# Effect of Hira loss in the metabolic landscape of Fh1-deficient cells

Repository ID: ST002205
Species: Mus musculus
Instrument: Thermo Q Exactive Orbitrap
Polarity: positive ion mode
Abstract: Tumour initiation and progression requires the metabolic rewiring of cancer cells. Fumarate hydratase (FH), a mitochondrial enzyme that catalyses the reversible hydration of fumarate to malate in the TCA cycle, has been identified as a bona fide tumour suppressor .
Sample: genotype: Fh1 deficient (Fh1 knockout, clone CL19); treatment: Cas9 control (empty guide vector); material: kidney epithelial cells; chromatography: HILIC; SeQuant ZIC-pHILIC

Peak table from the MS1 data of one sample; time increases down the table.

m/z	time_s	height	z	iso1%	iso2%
90.091	7	1.7e6	-	-	-
212.075	11	2.0e5	-	-	-
212.117	12	2.3e5	-	-	-
90.091	17	1.6e6	-	-	-
79.021	18	1.9e6	-	-	-
212.081	18	4.9e5	-	-	-
98.984	18	2.7e5	-	-	-
98.983	20	3.4e5	-	-	-
212.078	36	2.7e5	-	-	-
446.167	37	5.7e5	-	-	-
461.138	37	3.9e5	-	-	-
98.983	37	3.5e5	-	-	-
98.983	38	3.9e5	-	-	-
657.254	43	2.3e5	-	-	-
405.199	44	5.8e5	-	-	-
100.112	45	5.3e5	-	-	-
447.159	50	2.9e5	-	-	-
98.983	51	3.1e5	-	-	-
79.021	59	2.4e6	-	-	-
88.076	59	2.1e6	-	-	-
424.186	63	4.7e5	-	-	-
291.101	63	4.5e5	1	27	-
144.982	64	2.1e6	1	5	-
315.158	64	1.1e6	-	-	-
656.252	64	8.4e5	-	-	-
98.984	64	4.1e5	-	-	-
236.073	64	2.8e5	-	-	-
550.708	68	2.0e5	-	-	-
339.620	69	2.6e5	-	-	-
414.259	70	3.6e5	-	-	-
213.094	71	8.7e5	-	-	-
120.065	71	4.1e5	-	-	-
486.280	71	2.8e5	-	-	-
425.178	71	2.1e5	-	-	-
387.289	73	6.1e5	-	-	-
384.221	73	5.0e5	-	-	-
396.168	73	3.9e5	-	-	-
422.184	73	3.7e5	-	-	-
506.205	73	3.6e5	-	-	-
280.121	73	2.1e5	-	-	-
838.557	75	2.0e6	1	42	-
339.289	75	1.3e6	-	-	-
385.273	75	1.3e6	-	-	-
884.542	75	1.2e6	1	76	-
475.296	75	1.2e6	-	-	-
876.556	75	1.2e6	1	56	-
814.556	75	1.1e6	1	43	-
810.526	75	1.1e6	1	54	-
836.543	75	9.5e5	1	59	-
840.571	75	7.9e5	-	-	-
887.560	75	7.4e5	1	43	-
311.257	75	6.2e5	-	-	-
852.556	75	5.8e5	-	-	-
862.554	75	4.9e5	-	-	-
603.533	75	3.7e5	-	-	-
599.503	75	3.2e5	-	-	-
601.519	75	2.8e5	-	-	-
788.543	76	2.2e6	1	47	-
658.539	76	1.4e6	1	40	-
627.534	76	1.3e6	1	46	-
880.588	76	1.2e6	1	44	-
84.507	76	1.2e6	-	-	-
878.573	76	1.1e6	1	49	-
644.560	76	1.0e6	1	49	-
538.519	76	9.7e5	-	-	-
660.556	76	9.5e5	1	57	-
536.503	76	9.4e5	-	-	-
87.398	76	8.0e5	-	-	-
734.496	76	7.7e5	-	-	-
646.575	76	6.7e5	-	-	-
610.540	76	6.5e5	-	-	-
684.557	76	6.2e5	-	-	-
663.453	76	6.0e5	1	63	-
662.571	76	5.9e5	-	-	-
656.524	76	5.8e5	-	-	-
629.549	76	5.4e5	-	-	-
784.511	76	5.2e5	-	-	-
488.325	76	5.2e5	-	-	-
625.518	76	5.0e5	-	-	-
638.571	76	4.2e5	-	-	-
761.516	76	4.2e5	-	-	-
584.525	76	4.2e5	-	-	-
548.346	76	4.0e5	-	-	-
686.570	76	3.8e5	-	-	-
842.585	76	2.6e5	-	-	-
722.510	77	2.2e6	1	57	-
460.293	77	1.5e6	-	-	-
774.542	77	1.4e6	1	63	-
700.572	77	1.1e6	-	-	-
680.480	77	1.1e6	1	51	-
854.570	77	1.0e6	1	65	-
113.132	77	7.2e5	-	-	-
618.399	77	7.0e5	-	-	-
84.619	77	6.9e5	-	-	-
882.599	77	4.8e5	-	-	-
794.567	78	1.4e6	1	56	-
738.505	78	1.3e6	1	44	-
765.560	78	1.3e6	-	-	-
81.169	78	1.2e6	-	-	-
89.842	78	1.0e6	-	-	-
